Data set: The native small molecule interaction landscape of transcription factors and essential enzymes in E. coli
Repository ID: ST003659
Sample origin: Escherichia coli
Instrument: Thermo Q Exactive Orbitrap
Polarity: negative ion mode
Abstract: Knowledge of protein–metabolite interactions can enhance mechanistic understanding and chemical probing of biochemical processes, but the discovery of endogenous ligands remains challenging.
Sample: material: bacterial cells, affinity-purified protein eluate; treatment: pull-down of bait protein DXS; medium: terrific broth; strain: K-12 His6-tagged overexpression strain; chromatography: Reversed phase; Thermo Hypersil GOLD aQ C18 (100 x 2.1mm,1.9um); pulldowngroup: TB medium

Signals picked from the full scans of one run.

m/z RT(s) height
803.753 63 1.9e5
127.000 63 1.7e5
506.904 63 1.7e5
198.983 63 1.7e5
241.974 63 1.7e5
272.958 63 1.7e5
378.922 63 1.6e5
495.877 63 1.6e5
165.055 63 1.5e5
125.991 63 1.4e5
108.995 63 1.3e5
135.044 64 1.1e7
255.953 64 2.3e6
571.831 64 1.8e6
143.106 64 1.7e6
530.865 64 1.7e6
611.823 64 1.4e6
427.889 64 1.3e6
677.795 64 1.1e6
636.830 64 1.1e6
171.138 64 1.0e6
823.752 64 9.7e5
717.788 64 9.6e5
783.759 64 9.0e5
467.882 64 7.9e5
676.822 64 7.8e5
742.794 64 7.2e5
147.973 64 6.9e5
398.922 64 6.5e5
492.889 64 6.4e5
848.758 64 6.3e5
573.847 64 5.9e5
229.976 64 5.9e5
150.961 64 5.2e5
324.914 64 5.0e5
995.687 64 4.8e5
218.949 64 4.7e5
639.819 64 4.7e5
532.882 64 4.5e5
889.723 64 4.3e5
679.811 64 4.3e5
745.783 64 4.1e5
824.238 64 3.8e5
851.746 64 3.7e5
491.916 64 3.6e5
438.914 64 3.3e5
805.735 64 3.2e5
638.846 64 3.0e5
1035.680 64 2.9e5
782.787 64 2.9e5
730.777 64 2.9e5
169.031 64 2.5e5
954.722 64 2.5e5
1141.644 64 2.4e5
165.983 64 2.4e5
930.202 64 2.3e5
957.711 64 2.3e5
785.777 64 2.2e5
1101.650 64 2.2e5
800.721 64 2.1e5
129.091 64 2.1e5
785.253 64 2.1e5
481.899 64 2.0e5
1082.657 64 2.0e5
704.817 64 1.9e5
547.870 64 1.8e5
1195.598 64 1.8e5
812.740 64 1.7e5
282.940 64 1.7e5
929.716 64 1.7e5
836.740 64 1.7e5
295.946 64 1.6e5
587.863 64 1.6e5
779.759 64 1.6e5
820.717 64 1.5e5
888.752 64 1.5e5
877.220 64 1.5e5
107.016 64 1.3e5
470.871 64 1.3e5
293.931 66 7.6e6
359.902 66 7.0e6
227.958 66 5.3e6
399.895 66 5.0e6
187.965 66 4.9e6
253.938 66 2.8e6
505.859 66 2.6e6
121.031 66 1.1e6
844.720 66 1.0e6
310.935 66 6.4e5
1116.637 66 5.8e5
751.259 66 5.1e5
771.256 66 4.9e5
167.019 66 4.7e5
804.241 66 4.6e5
873.377 66 4.6e5
752.753 66 4.5e5
767.413 66 4.4e5
754.081 66 4.3e5
1089.634 66 4.0e5
698.277 66 3.9e5
686.275 66 3.9e5
364.906 66 3.8e5
998.675 66 3.8e5
694.756 66 3.5e5
258.942 66 3.4e5
1248.580 66 3.2e5
1109.631 66 3.1e5
593.807 66 3.1e5
115.075 66 2.9e5
858.717 66 2.8e5
979.340 66 2.7e5
747.739 66 2.7e5
216.968 66 2.5e5
1144.630 66 2.5e5
767.735 66 2.4e5
739.256 66 2.4e5
911.700 66 2.3e5
1076.643 66 2.2e5
984.172 66 2.2e5
979.667 66 2.1e5
1162.611 66 2.1e5
855.724 66 2.1e5
898.203 66 2.1e5
813.733 66 2.1e5
964.683 66 2.1e5
963.187 66 2.0e5
293.176 66 2.0e5
972.681 66 2.0e5
588.834 66 2.0e5
780.762 66 1.9e5
983.184 66 1.9e5
608.788 66 1.9e5
401.910 66 1.7e5
580.311 66 1.7e5
1215.595 66 1.7e5
726.776 66 1.7e5
892.711 66 1.7e5
931.190 66 1.6e5
673.793 66 1.6e5
536.842 66 1.6e5
630.784 66 1.6e5
642.806 66 1.6e5
1354.543 66 1.5e5
790.072 66 1.5e5
128.979 66 1.5e5
966.669 66 1.5e5
895.700 66 1.5e5
942.704 66 1.4e5
800.762 66 1.4e5
1049.982 66 1.3e5
302.931 66 1.3e5
337.920 66 1.3e5
444.894 66 1.3e5
804.743 66 1.3e5
612.796 67 6.6e6
824.724 67 5.1e6
718.760 67 4.4e6
546.824 67 4.0e6
506.831 67 3.9e6
930.688 67 3.6e6
465.866 67 3.4e6
296.919 67 2.7e6
665.778 67 2.5e6
362.891 67 2.3e6
652.788 67 2.2e6
685.773 67 2.1e6
632.792 67 2.0e6
559.813 67 1.8e6
1036.652 67 1.7e6
402.883 67 1.6e6
738.756 67 1.5e6
166.956 67 1.5e6
771.742 67 1.3e6
758.752 67 1.3e6
791.738 67 1.3e6
468.854 67 1.2e6
579.809 67 1.2e6
908.705 67 1.1e6
144.974 67 1.1e6
877.706 67 1.1e6
1014.670 67 1.1e6
802.741 67 1.0e6
508.848 67 9.0e5
574.819 67 8.8e5
204.970 67 8.3e5
176.975 67 7.7e5
453.849 67 7.6e5
897.703 67 7.5e5
646.790 67 7.2e5
970.679 67 7.0e5
950.685 67 6.8e5
983.670 67 6.4e5
168.972 67 6.1e5
699.772 67 5.9e5
376.906 67 5.8e5
1003.667 67 5.8e5
680.784 67 5.7e5
614.812 67 5.3e5
718.274 67 5.2e5
613.297 67 5.0e5
526.827 67 4.9e5
1142.615 67 4.8e5
484.849 67 4.8e5
666.280 67 4.7e5
786.749 67 4.5e5
601.805 67 4.5e5
860.045 67 4.2e5
789.403 67 4.2e5
719.261 67 4.0e5
696.777 67 3.8e5
333.923 67 3.7e5
1056.647 67 3.7e5
895.367 67 3.5e5
683.438 67 3.5e5
838.055 67 3.4e5
1098.653 67 3.3e5
749.760 67 3.3e5
707.768 67 3.3e5
267.951 67 3.2e5
692.781 67 3.1e5
590.814 67 3.1e5
732.091 67 3.1e5
772.243 67 3.1e5
482.871 67 3.0e5
633.293 67 3.0e5
966.009 67 3.0e5
560.315 67 2.8e5
944.019 67 2.7e5
643.796 67 2.7e5
825.225 67 2.6e5
1001.330 67 2.5e5
271.949 67 2.5e5
1120.629 67 2.4e5
714.753 67 2.4e5
878.207 67 2.4e5
792.239 67 2.4e5
789.735 67 2.2e5
242.947 67 2.2e5
522.863 67 2.1e5
674.797 67 2.1e5
825.059 67 2.0e5
845.221 67 1.9e5
1288.572 67 1.9e5
951.186 67 1.8e5
1071.973 67 1.8e5
873.706 67 1.7e5
626.810 67 1.7e5
853.703 67 1.7e5
1016.170 67 1.7e5
860.380 67 1.6e5
734.794 67 1.6e5
1004.168 67 1.6e5
621.814 67 1.5e5
918.704 67 1.4e5
647.291 67 1.3e5
822.752 67 1.3e5
190.954 68 3.0e6
864.715 68 5.2e5
641.775 68 4.0e5
555.806 68 3.6e5
416.899 68 3.5e5
430.878 68 2.4e5
244.962 68 2.2e5
408.883 68 1.7e5
187.954 68 1.5e5
833.744 68 1.4e5
906.685 68 1.4e5
256.926 69 2.1e6
230.947 69 9.5e5
270.942 69 5.4e5
314.899 69 4.6e5
588.793 69 2.5e5
381.879 69 1.9e5
336.912 69 1.6e5
400.867 70 1.6e7
334.896 70 1.3e7
268.924 70 7.6e6
440.860 70 5.8e6
367.881 70 5.2e6
294.903 70 4.9e6
122.966 70 4.1e6
347.885 70 3.9e6
188.938 70 3.6e6
184.967 70 1.7e6
140.977 70 1.4e6
312.914 70 1.3e6
480.852 70 1.0e6
401.369 70 5.8e5
368.383 70 5.2e5
396.861 70 3.2e5
547.827 70 2.7e5
119.052 70 2.1e5
429.846 70 1.8e5
171.959 70 1.7e5
125.899 70 1.6e5
348.387 71 3.7e5
449.843 71 2.7e5
277.924 71 2.5e5
343.896 71 2.3e5
149.008 71 1.8e5
211.952 71 1.8e5
227.947 71 1.6e5
237.931 71 1.5e5
246.942 71 1.4e5
165.040 72 6.1e5
387.878 72 2.5e5
359.891 72 1.7e5
436.844 74 2.6e5
354.892 74 1.6e5
442.866 74 1.3e5
228.931 75 1.4e7
162.959 75 1.3e7
206.949 75 1.4e6
202.952 75 1.0e6
224.915 75 2.8e5
376.864 75 2.5e5
264.908 75 2.4e5
164.963 75 1.5e5
482.830 75 1.4e5
198.936 75 1.4e5
272.921 76 3.5e5
370.872 76 2.8e5
335.397 76 1.3e5
330.880 76 1.3e5
304.900 78 1.6e5
158.943 80 1.9e5
178.902 86 1.4e5
231.087 87 1.5e5
214.108 93 1.3e5
156.029 95 2.0e5
200.092 95 1.8e5
198.040 202 2.9e5
168.029 208 1.6e5
277.129 209 3.0e5
126.091 209 2.1e5
170.081 213 5.4e5
152.034 213 3.0e5
228.123 222 3.4e5
335.171 232 1.5e5
140.107 240 2.1e5
184.097 244 6.4e5
243.160 254 2.3e5
193.099 289 1.3e5
172.957 301 8.7e5
125.899 301 1.5e5
170.978 311 2.9e5
133.013 311 1.8e5
242.176 313 1.4e6
216.853 318 4.2e5
196.902 324 2.0e5
119.052 325 2.4e5
133.068 328 5.5e5
192.910 333 2.6e5
311.186 333 1.4e5
194.905 337 5.0e6
195.905 337 8.2e5
228.931 344 1.3e5
244.985 346 1.3e5
159.083 349 8.0e5
162.959 352 1.6e5
167.052 358 2.5e5
157.122 366 1.6e6
230.985 371 1.3e5
130.050 379 2.9e5
227.165 380 2.2e5
272.883 382 6.9e5
273.883 382 1.6e5
120.065 389 2.6e5
293.176 390 7.6e5
240.870 391 9.4e5
171.138 391 8.4e5
238.870 391 6.8e5
242.872 391 3.8e5
236.870 391 3.7e5
239.871 391 3.7e5
309.170 391 1.8e5
237.871 392 6.2e5
234.872 392 5.6e5
221.121 397 5.0e5
355.204 400 1.5e5
185.154 402 2.4e5
313.238 402 2.1e5
221.121 406 2.5e6
248.080 406 2.4e5
199.169 411 2.1e6
165.040 412 2.2e6
193.071 412 1.1e6
149.008 412 4.8e5
166.039 412 2.1e5
179.055 413 1.7e5
279.917 415 4.2e5
412.966 415 2.8e5
270.207 415 2.3e5
368.976 415 2.1e5
444.972 415 1.4e5
277.144 416 1.5e5
159.893 420 6.0e5
213.185 420 5.2e5
121.065 421 5.2e5
299.259 421 2.3e5
